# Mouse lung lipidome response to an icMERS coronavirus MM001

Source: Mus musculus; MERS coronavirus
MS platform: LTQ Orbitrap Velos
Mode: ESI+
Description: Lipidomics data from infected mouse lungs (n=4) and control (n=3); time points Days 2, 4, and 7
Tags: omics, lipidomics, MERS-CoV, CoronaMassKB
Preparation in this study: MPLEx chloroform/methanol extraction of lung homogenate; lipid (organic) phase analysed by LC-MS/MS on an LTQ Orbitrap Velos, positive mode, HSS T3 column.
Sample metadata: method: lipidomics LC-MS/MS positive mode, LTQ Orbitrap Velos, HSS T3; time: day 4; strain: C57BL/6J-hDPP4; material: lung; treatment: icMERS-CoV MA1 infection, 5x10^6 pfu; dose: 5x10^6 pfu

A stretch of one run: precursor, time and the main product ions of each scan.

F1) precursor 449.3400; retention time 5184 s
440.836[6%]
433.385[10%]
432.392[32%]
431.509[83%]
413.379[9%]
392.277[6%]
391.401[22%]
390.334[11%]
389.455[31%]
365.312[8%]
331.285[6%]
309.303[24%]
308.298[19%]
307.346[13%]
291.263[100%]
290.273[62%]
179.157[6%]
141.179[99%]

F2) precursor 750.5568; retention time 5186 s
733.619[49%]
732.712[100%]
715.839[7%]
714.899[11%]
707.683[26%]
692.542[18%]
691.560[8%]
690.473[21%]
676.755[8%]
663.584[33%]
662.656[9%]
652.738[37%]
626.778[58%]
609.679[25%]
498.378[7%]
390.311[46%]
387.202[15%]
364.350[55%]

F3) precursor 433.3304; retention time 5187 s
320.916[2%]
212.945[2%]
210.949[18%]
208.953[14%]
154.120[4%]
149.023[12%]
98.984[100%]

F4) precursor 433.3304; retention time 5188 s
416.288[27%]
415.356[48%]
375.167[17%]
373.254[16%]
323.006[59%]
320.942[79%]
318.984[14%]
307.178[21%]
293.217[27%]
289.149[100%]
275.110[92%]
211.006[10%]
154.165[13%]
149.080[18%]
141.105[71%]
127.099[59%]
99.084[16%]
85.119[38%]

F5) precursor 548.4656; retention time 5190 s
531.515[67%]
530.632[100%]
512.592[7%]
504.671[6%]
502.714[7%]
491.297[8%]
490.506[18%]
489.517[19%]
488.581[20%]
487.701[5%]
475.505[10%]
472.463[6%]
463.441[6%]
461.490[7%]
419.478[5%]
418.438[5%]
341.338[7%]
305.366[6%]

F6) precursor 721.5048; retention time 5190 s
623.498[4%]
475.762[2%]
469.197[5%]
462.997[3%]
384.176[3%]
382.203[3%]
283.263[3%]
253.142[3%]
211.094[3%]
197.077[3%]
195.096[3%]
185.076[10%]
184.073[100%]
181.084[3%]
146.982[3%]
123.043[3%]
111.116[3%]
109.100[4%]

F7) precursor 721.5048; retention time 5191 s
704.664[46%]
703.727[100%]
702.758[30%]
685.598[13%]
663.532[17%]
662.462[14%]
661.536[41%]
647.733[12%]
645.478[9%]
636.604[10%]
623.577[48%]
606.698[9%]
597.578[20%]
595.503[30%]
591.451[10%]
533.460[13%]
461.505[9%]
184.059[44%]

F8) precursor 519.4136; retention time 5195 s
502.425[36%]
501.495[100%]
483.508[11%]
477.520[6%]
475.550[6%]
473.502[8%]
461.270[30%]
460.232[7%]
459.357[36%]
445.298[24%]
443.300[7%]
387.458[10%]
371.202[12%]
329.188[7%]
313.185[12%]
255.213[12%]
253.235[8%]
123.080[7%]

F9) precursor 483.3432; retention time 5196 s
475.166[13%]
466.484[45%]
465.402[100%]
447.251[13%]
441.328[8%]
425.363[18%]
424.223[15%]
423.358[43%]
409.396[8%]
399.204[7%]
395.209[12%]
365.297[7%]
353.364[7%]
351.373[7%]
343.301[7%]
329.348[14%]
227.092[9%]
171.190[8%]

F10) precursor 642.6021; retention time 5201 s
642.593[100%]
616.230[5%]
609.486[5%]
569.945[5%]
530.119[6%]
525.574[8%]
502.955[5%]
436.094[6%]
427.344[5%]
387.228[6%]
283.261[7%]
281.300[6%]
276.280[5%]
255.232[11%]
141.042[6%]
136.101[5%]
103.124[5%]
97.103[6%]

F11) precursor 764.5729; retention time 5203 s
747.647[44%]
746.778[81%]
730.585[7%]
729.715[8%]
728.744[8%]
721.953[12%]
706.798[13%]
705.726[6%]
705.120[6%]
704.345[27%]
688.743[9%]
666.052[7%]
640.759[18%]
623.639[100%]
607.677[7%]
521.357[6%]
465.540[8%]
183.979[16%]

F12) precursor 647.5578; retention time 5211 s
630.674[42%]
629.640[100%]
611.628[8%]
591.569[29%]
589.542[17%]
587.603[33%]
559.534[8%]
501.256[8%]
441.385[7%]
363.439[15%]

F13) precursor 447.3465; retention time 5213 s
307.246[32%]
289.277[100%]
149.070[7%]
141.140[83%]
140.163[2%]

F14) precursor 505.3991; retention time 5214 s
497.381[100%]
489.383[38%]
488.578[60%]
470.373[24%]
469.292[31%]
447.412[45%]
445.282[42%]
431.284[35%]
417.298[55%]
389.117[25%]
373.367[32%]
368.404[27%]
352.907[22%]
333.381[23%]
331.915[24%]
288.351[22%]
281.281[24%]
229.272[21%]

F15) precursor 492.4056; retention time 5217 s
483.718[9%]
475.516[60%]
474.562[80%]
463.541[6%]
457.394[11%]
456.542[9%]
450.375[5%]
448.430[6%]
447.516[100%]
437.362[5%]
435.422[9%]
434.343[21%]
433.490[22%]
432.369[35%]
429.318[6%]
420.406[6%]
416.493[6%]
407.339[9%]

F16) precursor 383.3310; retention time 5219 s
366.349[24%]
365.326[100%]
347.376[6%]
328.066[7%]
327.122[37%]
326.255[6%]
325.257[19%]
324.152[11%]
323.226[25%]
322.331[16%]
309.320[6%]
301.230[20%]
271.187[7%]
267.179[6%]
253.198[6%]
247.224[29%]
193.172[7%]
163.201[11%]

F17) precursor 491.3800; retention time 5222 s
489.721[4%]
483.186[7%]
475.265[5%]
474.368[43%]
473.471[100%]
456.493[4%]
449.514[6%]
435.434[5%]
434.373[11%]
433.347[31%]
431.314[47%]
417.281[5%]
403.338[9%]
377.289[6%]
372.320[7%]
332.796[4%]
270.276[5%]
263.287[4%]

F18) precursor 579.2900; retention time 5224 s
570.568[2%]
562.542[7%]
561.565[20%]
560.651[9%]
543.539[3%]
533.047[2%]
521.406[6%]
520.528[2%]
519.419[9%]
518.557[3%]
494.383[2%]
301.147[100%]
267.325[8%]
249.146[2%]
239.262[9%]
123.109[2%]

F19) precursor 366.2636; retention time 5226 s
358.288[6%]
350.256[6%]
349.386[89%]
348.385[100%]
324.189[15%]
322.993[20%]
321.901[22%]
309.102[16%]
308.378[15%]
307.121[18%]
306.233[14%]
305.202[8%]
295.157[7%]
281.227[9%]
279.195[7%]
266.293[12%]
221.151[6%]
154.140[6%]

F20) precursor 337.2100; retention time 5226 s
319.264[30%]
304.024[38%]
279.063[32%]
277.178[42%]
243.215[29%]
239.129[41%]
224.982[29%]
222.885[28%]
221.116[51%]
179.027[100%]
171.059[26%]
162.002[31%]
149.885[28%]
137.999[56%]
123.010[35%]
109.101[64%]

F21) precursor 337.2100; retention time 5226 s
320.298[22%]
319.275[100%]
302.299[5%]
301.319[10%]
295.205[25%]
293.312[6%]
291.349[14%]
279.216[26%]
277.247[70%]
249.206[5%]
240.238[6%]
238.260[5%]
221.159[10%]
205.186[5%]
193.235[5%]
179.095[19%]
173.193[6%]
165.168[5%]

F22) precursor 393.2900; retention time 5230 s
376.448[39%]
375.385[100%]
358.320[9%]
335.315[22%]
333.372[23%]
281.237[69%]
280.298[44%]
279.297[11%]
263.216[11%]
262.324[12%]
261.311[13%]
239.198[12%]
169.197[8%]
168.197[12%]
155.055[9%]
151.045[28%]
150.037[46%]
149.035[48%]

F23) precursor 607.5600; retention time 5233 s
590.764[61%]
589.559[18%]
551.401[100%]
547.369[6%]
495.360[8%]
267.279[47%]
249.270[8%]
165.191[4%]
137.139[5%]

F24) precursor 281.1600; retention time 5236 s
264.180[6%]
263.219[45%]
253.091[4%]
245.199[11%]
239.227[5%]
235.216[6%]
223.152[3%]
221.182[13%]
211.170[2%]
207.107[100%]
206.108[44%]
205.067[21%]
181.177[2%]
151.004[12%]
150.048[6%]
149.072[6%]
123.126[4%]

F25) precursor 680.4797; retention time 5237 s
606.373[30%]
550.316[100%]
525.938[13%]
496.267[18%]
494.252[66%]
493.237[14%]
438.183[17%]
401.734[12%]
389.815[14%]
355.046[13%]
311.293[21%]
300.305[13%]
181.083[14%]
157.860[12%]
140.959[12%]
119.085[14%]

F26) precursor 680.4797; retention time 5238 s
663.638[70%]
662.640[100%]
662.013[10%]
645.554[9%]
644.712[5%]
637.634[4%]
627.743[4%]
624.504[32%]
623.839[9%]
622.451[7%]
621.528[6%]
620.398[14%]
608.546[7%]
595.672[8%]
593.551[7%]
568.456[5%]
547.782[5%]
381.353[4%]

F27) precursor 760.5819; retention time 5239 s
743.694[17%]
742.754[20%]
725.165[3%]
702.605[5%]
701.593[3%]
700.615[7%]
675.484[3%]
606.497[3%]
505.258[11%]
504.348[8%]
503.114[5%]
431.290[4%]
429.237[3%]
283.110[7%]
282.179[3%]
281.104[11%]
184.969[7%]
184.079[100%]

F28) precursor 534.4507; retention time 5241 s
485.168[88%]
271.879[87%]
221.280[79%]
126.963[100%]

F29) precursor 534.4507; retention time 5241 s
517.450[79%]
516.516[100%]
499.362[9%]
498.583[13%]
490.650[9%]
476.463[28%]
475.226[30%]
474.197[35%]
461.483[11%]
460.825[8%]
449.727[10%]
447.423[26%]
433.295[8%]
422.676[7%]
417.219[8%]
403.271[8%]
271.196[8%]
256.263[9%]

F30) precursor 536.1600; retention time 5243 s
503.108[9%]
476.869[38%]
451.861[5%]
434.861[5%]
417.856[17%]
415.037[68%]
359.028[15%]
344.976[15%]
341.018[11%]
320.920[6%]
302.908[5%]
299.061[100%]
281.051[79%]
239.094[6%]
223.063[9%]
221.084[13%]
167.055[10%]
149.045[50%]

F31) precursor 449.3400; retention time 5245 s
432.261[14%]
431.395[54%]
413.324[13%]
408.345[11%]
407.338[9%]
404.477[13%]
403.456[12%]
391.228[10%]
389.268[22%]
375.381[12%]
323.400[12%]
309.220[31%]
308.323[28%]
291.258[79%]
290.202[100%]
289.293[21%]
142.182[51%]
85.107[13%]

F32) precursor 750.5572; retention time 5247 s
734.309[7%]
733.682[30%]
732.651[100%]
714.677[13%]
705.128[8%]
692.744[18%]
691.626[10%]
690.601[27%]
676.625[8%]
663.553[31%]
652.868[32%]
626.658[47%]
622.370[7%]
609.628[20%]
472.564[7%]
390.310[42%]
387.317[13%]
364.275[37%]

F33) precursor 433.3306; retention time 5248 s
416.442[41%]
415.506[52%]
375.334[16%]
373.395[16%]
345.284[10%]
323.097[72%]
321.016[85%]
319.104[11%]
307.336[32%]
293.316[28%]
289.234[85%]
275.183[100%]
211.097[11%]
154.169[17%]
149.044[19%]
141.135[65%]
127.106[72%]
85.110[43%]

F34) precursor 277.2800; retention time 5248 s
221.117[4%]
146.154[100%]
132.138[44%]

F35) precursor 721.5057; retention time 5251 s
700.235[2%]
642.056[2%]
623.500[4%]
601.519[4%]
595.329[3%]
533.389[3%]
530.988[2%]
469.196[4%]
328.925[2%]
283.255[2%]
271.242[2%]
195.100[4%]
185.077[8%]
184.073[100%]
123.041[4%]
109.118[2%]
109.101[4%]

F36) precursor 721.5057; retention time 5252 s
704.680[65%]
703.731[100%]
702.980[46%]
685.569[16%]
663.573[22%]
661.697[53%]
660.931[19%]
647.589[16%]
636.592[14%]
633.623[15%]
623.515[60%]
606.702[13%]
597.642[17%]
595.512[45%]
591.298[19%]
397.395[13%]
283.318[13%]
184.042[40%]

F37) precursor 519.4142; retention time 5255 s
371.208[43%]
327.181[43%]
313.160[87%]
255.119[69%]
253.141[75%]
239.126[54%]
213.055[40%]
195.099[86%]
181.083[91%]
149.132[50%]
137.133[45%]
137.057[64%]
123.117[72%]
123.041[43%]
121.101[40%]
109.101[100%]
97.101[48%]
95.085[56%]

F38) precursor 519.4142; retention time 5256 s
510.837[23%]
503.408[18%]
502.459[68%]
485.455[18%]
483.522[39%]
462.205[29%]
461.394[83%]
460.555[25%]
459.475[100%]
445.388[37%]
431.432[19%]
427.493[17%]
393.364[15%]
359.235[16%]
343.315[17%]
327.337[23%]
295.301[23%]
255.242[23%]

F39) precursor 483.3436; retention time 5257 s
475.034[10%]
466.492[55%]
465.382[100%]
447.250[7%]
441.322[8%]
426.303[7%]
425.317[37%]
424.318[16%]
423.417[35%]
409.380[10%]
399.409[6%]
398.371[9%]
353.317[7%]
351.383[7%]
329.300[12%]
309.220[9%]
237.289[7%]
227.134[18%]

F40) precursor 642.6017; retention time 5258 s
642.593[100%]
603.330[5%]
599.402[6%]
525.577[10%]
455.835[6%]
390.009[5%]
368.330[5%]
311.932[6%]
284.266[8%]
283.258[6%]
255.232[8%]
233.841[4%]
192.868[5%]
182.966[6%]
169.808[4%]
166.881[5%]
133.086[8%]

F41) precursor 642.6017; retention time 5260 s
633.615[6%]
626.545[13%]
625.684[100%]
624.651[86%]
607.832[15%]
585.719[10%]
584.574[22%]
583.419[26%]
582.372[17%]
571.495[7%]
569.547[5%]
567.547[6%]
555.511[15%]
545.616[7%]
525.545[13%]
511.680[7%]
428.520[6%]
311.326[10%]

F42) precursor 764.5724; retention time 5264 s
747.739[53%]
746.758[57%]
746.081[13%]
721.519[13%]
706.591[13%]
705.728[9%]
704.622[22%]
680.007[8%]
679.129[8%]
666.783[11%]
640.732[7%]
623.686[100%]
603.836[8%]
509.434[7%]
493.427[10%]
491.572[10%]
467.657[10%]
184.081[10%]

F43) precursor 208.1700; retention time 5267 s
208.169[100%]
190.158[1%]
166.123[1%]
166.086[1%]

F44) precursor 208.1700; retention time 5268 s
206.177[7%]
168.096[12%]
167.090[37%]
165.996[100%]
152.120[15%]
151.139[28%]
150.197[22%]
148.089[20%]
133.904[4%]
125.995[10%]
116.082[43%]
111.128[4%]
102.093[6%]
97.097[4%]

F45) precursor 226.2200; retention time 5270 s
209.220[21%]
208.186[52%]
198.231[4%]
193.209[5%]
191.192[5%]
190.159[4%]
185.012[13%]
184.169[12%]
183.209[3%]
181.056[9%]
180.177[8%]
169.199[9%]
166.215[100%]
164.164[5%]
155.197[8%]
154.128[3%]
153.077[8%]
109.089[3%]

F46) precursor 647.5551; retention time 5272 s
647.556[100%]
591.351[2%]
551.633[1%]
535.292[2%]
441.288[1%]
374.918[1%]
363.287[1%]
341.304[2%]
240.231[1%]
199.157[1%]
181.084[1%]
164.113[1%]
123.116[1%]
123.041[1%]
111.117[1%]
109.101[1%]
97.102[1%]
95.086[1%]

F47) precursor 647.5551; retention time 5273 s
630.623[34%]
629.641[100%]
592.461[9%]
591.453[29%]
589.540[33%]
588.532[11%]
587.534[26%]
585.642[14%]
559.537[10%]
441.451[13%]

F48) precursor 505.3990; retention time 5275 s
497.147[20%]
488.484[18%]
487.555[100%]
473.925[8%]
463.376[6%]
447.376[20%]
446.408[5%]
445.477[22%]
442.354[4%]
431.230[4%]
421.182[5%]
405.381[4%]
399.368[7%]
383.384[6%]
382.387[6%]
357.347[4%]
337.282[5%]
253.227[6%]

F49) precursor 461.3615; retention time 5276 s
461.356[4%]
371.795[2%]
269.133[4%]
255.120[11%]
239.124[4%]
230.923[2%]
206.862[3%]
197.082[3%]
195.099[3%]
181.083[5%]
179.027[6%]
177.111[2%]
162.078[3%]
149.023[100%]
147.995[2%]
128.094[2%]
123.042[4%]
93.103[3%]

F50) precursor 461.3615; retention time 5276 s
444.398[8%]
443.468[27%]
405.214[4%]
403.270[15%]
401.259[15%]
387.346[7%]
329.325[3%]
321.245[34%]
307.263[38%]
303.177[88%]
289.127[100%]
269.163[3%]
255.265[5%]
155.147[54%]
149.196[8%]
141.135[68%]
99.122[40%]
83.104[6%]

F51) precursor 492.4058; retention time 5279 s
484.015[15%]
475.413[48%]
474.487[75%]
456.512[18%]
449.269[7%]
448.165[7%]
447.455[100%]
435.325[12%]
434.434[29%]
433.457[23%]
432.491[32%]
431.464[10%]
419.269[8%]
418.342[7%]
405.499[7%]
404.366[9%]
324.390[5%]
267.228[6%]

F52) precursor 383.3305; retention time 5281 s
366.343[29%]
365.385[100%]
347.425[6%]
339.416[8%]
328.278[11%]
327.187[56%]
325.318[15%]
324.183[8%]
323.285[35%]
322.342[12%]
309.247[7%]
301.298[20%]
295.361[14%]
269.304[8%]
253.166[8%]
251.250[9%]
163.129[9%]
157.154[8%]

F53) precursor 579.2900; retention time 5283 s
571.000[7%]
562.571[7%]
561.565[22%]
560.782[11%]
543.541[2%]
521.440[8%]
520.594[3%]
519.429[10%]
518.596[3%]
301.165[100%]
267.268[9%]
249.266[2%]
239.191[12%]

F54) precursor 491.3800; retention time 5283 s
473.386[48%]
417.219[70%]
404.320[34%]
370.196[36%]
347.126[39%]
255.118[58%]
224.979[100%]
197.079[46%]
181.084[54%]
179.026[65%]
175.112[50%]
145.834[34%]
135.115[41%]
123.042[64%]
121.102[37%]
109.101[77%]
97.101[68%]
95.086[52%]

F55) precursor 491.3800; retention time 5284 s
483.182[10%]
474.327[25%]
473.460[100%]
456.324[8%]
455.220[7%]
450.461[7%]
447.407[8%]
445.370[7%]
435.354[6%]
433.447[28%]
431.412[31%]
430.656[5%]
429.408[5%]
417.355[7%]
403.297[14%]
379.299[6%]
183.212[6%]
179.146[6%]

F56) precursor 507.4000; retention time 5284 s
489.467[59%]
467.662[43%]
462.349[42%]
445.059[41%]
371.160[58%]
327.160[38%]
284.685[39%]
253.031[41%]
243.016[100%]
160.906[45%]
146.043[41%]
137.134[44%]
123.117[63%]
115.978[37%]
113.960[40%]
109.101[76%]
97.101[73%]
95.085[74%]

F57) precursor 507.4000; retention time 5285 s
490.987[5%]
490.358[17%]
489.464[100%]
477.505[5%]
471.440[10%]
465.305[5%]
463.424[6%]
461.525[9%]
449.358[31%]
448.303[15%]
447.399[46%]
433.391[6%]
419.365[8%]
410.464[14%]
405.375[6%]
392.205[5%]
353.298[5%]
253.146[6%]

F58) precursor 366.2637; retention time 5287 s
350.246[5%]
349.290[56%]
348.289[100%]
331.327[25%]
330.298[10%]
322.282[19%]
313.238[4%]
309.158[9%]
308.289[9%]
307.209[13%]
306.280[28%]
289.285[4%]
279.237[14%]
252.204[6%]
212.171[6%]
194.202[4%]
193.224[4%]
123.119[13%]

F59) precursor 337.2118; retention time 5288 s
320.220[19%]
319.280[100%]
301.349[20%]
294.913[16%]
293.277[6%]
291.286[12%]
283.244[7%]
280.277[8%]
278.984[23%]
277.251[63%]
275.340[6%]
249.309[12%]
237.182[9%]
221.155[7%]
193.186[10%]
183.171[10%]
181.128[7%]
179.122[13%]

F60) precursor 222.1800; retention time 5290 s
207.222[20%]
206.087[6%]
204.209[100%]
194.198[18%]
193.139[6%]
180.209[30%]
178.125[6%]
177.099[9%]
166.147[40%]
164.131[13%]
163.112[16%]
162.138[31%]
152.919[4%]
151.133[4%]
125.004[4%]
123.159[10%]
118.149[11%]
109.993[5%]

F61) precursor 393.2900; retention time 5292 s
376.384[43%]
375.309[100%]
358.258[13%]
357.379[12%]
347.372[10%]
335.268[22%]
333.214[31%]
281.194[72%]
280.186[54%]
279.224[12%]
263.255[14%]
262.266[9%]
167.101[10%]
155.056[9%]
151.002[24%]
150.023[39%]
149.100[44%]
113.123[27%]

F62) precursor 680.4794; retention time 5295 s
662.436[38%]
606.379[100%]
593.639[12%]
554.492[15%]
550.316[92%]
549.315[16%]
497.065[12%]
474.372[17%]
416.156[14%]
333.167[17%]
311.294[33%]
209.204[14%]
184.072[17%]
162.177[13%]
133.085[22%]
123.081[16%]

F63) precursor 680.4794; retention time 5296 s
663.691[80%]
662.650[100%]
645.556[10%]
644.639[8%]
635.781[4%]
624.584[24%]
623.733[5%]
622.591[14%]
621.633[13%]
620.637[14%]
608.927[6%]
606.554[6%]
596.425[4%]
595.570[9%]
593.821[8%]
592.603[5%]
582.751[6%]
550.230[7%]

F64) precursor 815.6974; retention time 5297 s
798.767[5%]
797.803[40%]
779.645[2%]
757.702[5%]
755.777[8%]
728.035[2%]
559.562[3%]
185.070[4%]
184.035[100%]

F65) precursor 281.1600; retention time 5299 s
264.324[7%]
263.282[42%]
253.248[3%]
239.208[4%]
238.206[2%]
237.269[2%]
235.249[8%]
221.234[7%]
207.132[100%]
206.153[36%]
205.106[22%]
203.234[2%]
196.882[2%]
193.204[2%]
165.156[2%]
151.062[11%]
150.068[9%]
149.097[9%]

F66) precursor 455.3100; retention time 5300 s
438.478[28%]
437.413[100%]
420.366[8%]
419.489[19%]
411.341[10%]
409.502[10%]
398.335[7%]
397.382[22%]
396.371[16%]
395.306[37%]
381.295[14%]
371.341[13%]
368.436[12%]
367.299[8%]
325.182[20%]
315.324[7%]
281.201[9%]
267.198[8%]

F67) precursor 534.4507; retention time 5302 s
474.870[100%]
425.121[46%]
403.675[58%]
382.880[47%]
382.849[44%]
354.422[54%]
294.321[45%]
283.952[52%]
259.128[45%]
224.920[53%]
219.760[66%]
206.162[55%]
205.077[53%]
142.955[60%]
130.143[54%]
106.905[49%]

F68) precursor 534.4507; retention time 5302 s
517.454[69%]
516.577[100%]
506.431[9%]
499.234[11%]
491.497[11%]
490.427[11%]
488.484[10%]
477.712[9%]
476.354[22%]
475.516[14%]
474.761[26%]
474.042[9%]
461.469[13%]
449.786[11%]
403.428[9%]
387.428[10%]
349.374[13%]
307.334[12%]

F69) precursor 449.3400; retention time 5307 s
432.426[26%]
431.439[99%]
413.405[23%]
389.429[31%]
368.188[6%]
361.429[6%]
337.414[8%]
309.280[30%]
308.324[37%]
307.367[11%]
291.313[75%]
290.289[100%]
289.259[51%]
287.866[7%]
265.242[7%]
262.733[6%]
213.195[6%]
141.102[73%]

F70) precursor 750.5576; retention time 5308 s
733.669[28%]
732.808[100%]
715.108[11%]
707.787[10%]
706.782[9%]
692.583[12%]
691.674[19%]
690.676[30%]
674.662[9%]
665.606[9%]
663.742[29%]
652.757[44%]
626.723[39%]
609.687[8%]
390.335[50%]
387.413[14%]
364.294[30%]
361.442[11%]

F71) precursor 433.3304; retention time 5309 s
210.950[14%]
208.952[13%]
155.123[2%]
154.120[6%]
149.023[15%]
98.984[100%]

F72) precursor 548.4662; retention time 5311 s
530.531[47%]
489.455[19%]
435.194[22%]
388.909[27%]
372.374[22%]
313.779[20%]
264.269[100%]
226.135[21%]
205.083[24%]
195.176[17%]
177.093[18%]
156.050[22%]
109.101[22%]
95.019[19%]

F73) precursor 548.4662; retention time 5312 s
540.248[8%]
531.621[69%]
530.588[100%]
513.431[12%]
512.421[12%]
505.231[10%]
502.736[6%]
491.202[11%]
490.412[20%]
489.411[22%]
488.408[24%]
487.398[6%]
474.827[7%]
472.392[9%]
463.456[6%]
460.827[8%]
436.354[6%]
306.261[6%]

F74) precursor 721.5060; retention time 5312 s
595.339[5%]
469.194[5%]
439.225[2%]
435.348[2%]
410.943[2%]
347.164[2%]
325.890[2%]
201.071[2%]
185.076[10%]
184.073[100%]
146.982[3%]
123.061[2%]
123.042[3%]
111.116[3%]
109.101[2%]
